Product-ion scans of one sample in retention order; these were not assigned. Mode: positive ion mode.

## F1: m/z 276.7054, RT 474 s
100.0772 3
114.0908 41
115.0535 3
129.1015 9
131.1181 4
142.0411 3
142.0860 15
150.1291 89
154.1201 5
164.1270 4
182.1184 11
185.1649 45
186.1678 10
190.0761 5
191.0853 6
192.0935 31
196.1333 28
197.1280 4
203.0849 11
204.0926 6
205.1004 15
206.1695 5
213.1594 42
214.1620 7
220.0880 100
220.1676 6
235.1115 12
258.1818 7

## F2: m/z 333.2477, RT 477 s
105.0686 11
114.0903 10
122.0954 6
142.0853 5
150.1289 27
164.1268 5
185.1648 21
196.1330 30
197.1362 2
206.1709 2
213.1595 26
214.1626 2
220.1674 68
227.1753 3
235.1802 26
236.1839 3
276.7097 21
277.2110 6
326.2438 100
327.2468 13

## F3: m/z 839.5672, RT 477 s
142.0860 5
185.1642 5
196.1329 19
197.1364 3
213.1599 17
227.1752 3
326.2436 100
327.2469 17
328.2486 2
439.3271 55
440.3306 14
441.3312 2
552.4114 18
553.4151 8
665.4947 10
666.4977 5

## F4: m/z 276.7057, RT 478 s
100.0754 4
114.0907 13
115.0540 4
129.1014 8
142.0391 2
142.0857 7
150.1287 34
154.1212 4
155.0600 2
182.1175 3
185.1646 21
191.0851 8
192.0942 43
196.1329 9
197.1294 8
201.0477 3
202.0769 6
203.0844 14
204.0933 10
205.1011 24
213.1597 18
219.0793 3
220.0883 100
220.1654 4
221.0938 9
231.0810 3
235.1115 18
263.1064 3

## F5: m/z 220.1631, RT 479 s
105.0689 5
115.0543 3
121.0276 24
134.9556 3
149.0227 100
150.0271 5
191.0860 10
192.0938 5

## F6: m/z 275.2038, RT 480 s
112.0747 12
114.0906 100
115.0541 14
123.0053 22
124.1090 14
127.0125 12
129.1025 67
131.1150 23
134.1034 12
142.0856 23
143.0856 12
145.0861 12
150.1293 60
151.0000 18
158.0950 22
166.9964 19
169.1367 13
182.1164 12
183.0268 14
185.1640 64
191.0910 12
192.0938 14
196.1332 23
197.1297 14
213.1597 32
220.0889 12
220.1432 14
233.0857 15

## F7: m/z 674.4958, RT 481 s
100.1108 7
114.0904 3
142.0856 6
185.1646 11
196.1329 15
213.1596 18
214.1625 2
227.1753 4
312.2280 3
326.2435 100
327.2467 19
328.2495 2
439.3275 43
440.3305 12
552.4116 10
553.4144 3

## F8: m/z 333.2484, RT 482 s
100.1107 57
101.1139 4
103.0544 4
105.0686 50
114.0902 100
115.0937 8
122.0956 16
128.1061 9
129.1023 10
142.0856 39
150.1291 39
154.1227 4
164.1267 4
171.1488 11
182.1187 7
185.1647 44
196.1326 44
197.1344 5
199.1809 13
206.1688 4
213.1593 26
220.1673 5
227.1760 9
235.1788 12
255.1700 6
312.2280 5
326.2438 53
327.2470 7

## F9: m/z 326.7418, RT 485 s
100.1095 34
105.0687 25
114.0901 100
116.9660 29
125.0258 11
125.0704 16
128.1163 12
129.1015 60
134.9787 28
137.9225 21
142.0643 11
142.0854 62
143.0399 11
146.0574 11
150.1295 70
152.9460 34
154.0753 11
154.9436 15
175.0338 14
185.1644 80
196.1317 38
199.1414 11
202.0964 12
213.1619 38
273.2262 11
285.1884 17
286.1776 12
322.7429 16

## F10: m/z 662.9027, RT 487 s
116.0703 7
196.1329 9
199.1429 13
201.1237 7
227.1733 14
243.1335 12
312.2278 100
313.2316 31
314.2050 12
314.2315 9
326.2433 33
327.2474 7
328.1877 16
329.1823 17
342.2001 14
343.2043 8
370.2320 10
425.3115 56
426.3135 19
439.3241 10
441.2704 7
442.2713 7
443.2731 7
455.2858 10
538.3936 20
539.3989 10
568.3683 7
656.3963 7

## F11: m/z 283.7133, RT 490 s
100.1107 34
101.1144 3
114.0905 12
115.0535 4
129.1023 4
142.0865 5
150.1293 3
157.1363 14
185.1653 7
191.0848 6
192.0937 40
193.0968 6
196.1331 5
199.1800 8
202.0769 7
203.0854 14
204.0910 5
205.1008 18
206.1047 4
210.1483 6
213.1587 7
219.0807 3
220.0882 100
221.0921 18
227.1753 13
231.0797 3
235.1098 14
263.1051 3

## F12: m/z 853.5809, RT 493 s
142.0862 8
185.1658 5
196.1332 16
197.1352 2
199.1810 3
210.1495 7
213.1606 18
214.1617 2
227.1759 7
326.2436 100
327.2472 19
328.2498 4
340.2597 30
341.2626 7
439.3271 45
440.3316 8
441.3329 2
453.3447 17
454.3446 6
552.4102 15
553.4144 5
566.4278 7
567.4321 3
679.5109 12
680.5099 6

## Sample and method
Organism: Photorhabdus or Xenorhabdus
Instrument: impact
Preparation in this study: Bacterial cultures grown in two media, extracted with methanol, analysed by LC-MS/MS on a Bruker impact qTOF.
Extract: methanol
Method: Bruker impact qTOF LC-MS/MS
Material: bacterial culture extract
Study: PhotoXeno Thai screen
Tags: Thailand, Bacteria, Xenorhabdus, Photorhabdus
